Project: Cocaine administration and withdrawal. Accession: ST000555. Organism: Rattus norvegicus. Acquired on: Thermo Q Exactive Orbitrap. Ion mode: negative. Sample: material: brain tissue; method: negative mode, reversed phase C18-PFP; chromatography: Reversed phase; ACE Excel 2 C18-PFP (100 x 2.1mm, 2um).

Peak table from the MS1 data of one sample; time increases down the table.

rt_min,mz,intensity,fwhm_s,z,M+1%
5.06,274.0,8.1e3,2,-,-
5.06,910.1,7.4e3,6,-,-
5.06,476.4,6.6e3,3,-,-
5.06,623.4,5.7e3,5,-,-
5.06,289.2,5.4e3,4,-,-
5.06,455.3,5.4e3,11,-,-
5.06,617.3,5.2e3,5,-,-
5.06,544.7,5.1e3,2,-,-
5.06,230.2,1.5e4,1,-,-
5.06,206.4,1.2e4,2,-,-
5.06,284.3,1.2e4,3,-,-
5.06,386.4,8.9e3,6,-,-
5.06,268.1,8.9e3,3,-,-
5.06,560.5,8.6e3,3,1,52
5.06,647.3,8.5e3,3,-,-
5.06,436.6,8.4e3,1,-,-
5.06,932.8,6.7e3,5,-,-
5.06,631.4,6.3e3,5,-,-
5.06,893.5,6.3e3,3,-,-
5.06,673.0,6.1e3,4,-,-
5.06,533.2,5.4e3,8,-,-
5.07,657.3,1.6e4,2,-,-
5.07,934.7,1.1e4,2,-,-
5.07,451.4,9.6e3,6,-,-
5.07,426.2,9.4e3,3,-,-
5.07,858.2,8.9e3,4,1,87
5.07,378.1,7.2e3,4,-,-
5.07,543.3,6.2e3,3,-,-
5.07,656.3,5.9e3,2,-,-
5.07,714.3,5.4e3,2,-,-
5.07,799.4,5.3e3,4,-,-
5.07,721.6,5.1e3,4,-,-
5.07,639.3,5.1e3,3,-,-
5.08,194.1,4.4e4,2,-,-
5.08,185.1,2.8e4,5,1,14
5.08,413.2,2.1e4,3,1,31
5.08,679.4,1.3e4,2,-,-
5.08,282.2,1.2e4,2,-,-
5.08,205.2,8.3e3,3,-,-
5.08,599.4,6.8e3,5,-,-
